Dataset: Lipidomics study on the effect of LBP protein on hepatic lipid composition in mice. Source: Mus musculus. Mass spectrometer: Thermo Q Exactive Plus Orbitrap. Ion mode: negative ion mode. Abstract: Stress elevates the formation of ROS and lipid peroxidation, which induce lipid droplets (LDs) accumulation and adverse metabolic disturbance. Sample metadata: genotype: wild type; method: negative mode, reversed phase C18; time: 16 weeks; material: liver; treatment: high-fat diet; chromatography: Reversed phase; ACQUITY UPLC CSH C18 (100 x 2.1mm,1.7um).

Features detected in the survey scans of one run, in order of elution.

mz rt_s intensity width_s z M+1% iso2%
447.906 353 4.4e4 86 - - -
393.891 355 5.9e4 85 - - -
865.497 357 1.5e5 7 1 68 -
301.544 357 5.0e4 56 - - -
818.550 357 4.4e4 5 - - -
588.687 358 5.6e4 21 - - -
834.546 359 2.1e5 15 1 48 -
247.808 359 1.4e5 50 - - -
506.858 359 4.0e4 19 - - -
462.815 359 3.8e4 27 - - -
414.909 361 4.0e4 23 - - -
702.808 362 6.5e4 103 - - -
902.532 363 6.5e4 13 1 52 -
392.893 363 4.4e4 28 - - -
472.333 363 3.9e4 38 - - -
650.800 365 5.8e4 70 - - -
238.869 365 4.4e4 116 - - -
515.892 365 4.4e4 45 - - -
594.852 365 4.2e4 8 - - -
438.871 365 3.9e4 86 - - -
325.904 366 4.4e4 46 - - -
215.986 366 4.3e4 19 - - -
734.824 366 4.1e4 51 - - -
301.539 366 4.1e4 14 - - -
427.856 366 3.8e4 42 - - -
673.389 367 1.0e5 8 - - -
858.544 367 8.3e4 7 - - -
860.560 370 4.7e4 9 - - -
225.148 371 4.5e4 17 - - -
275.148 371 4.1e4 224 - - -
841.498 373 1.2e5 8 1 48 -
664.416 373 7.1e4 9 - - -
512.875 373 5.7e4 36 - - -
203.091 373 4.3e4 36 - - -
694.426 374 1.1e5 9 1 40 -
917.535 374 1.0e5 11 - - -
634.821 374 7.6e4 174 - - -
752.431 374 6.6e4 11 - - -
656.818 374 6.2e4 42 - - -
770.795 374 4.2e4 78 - - -
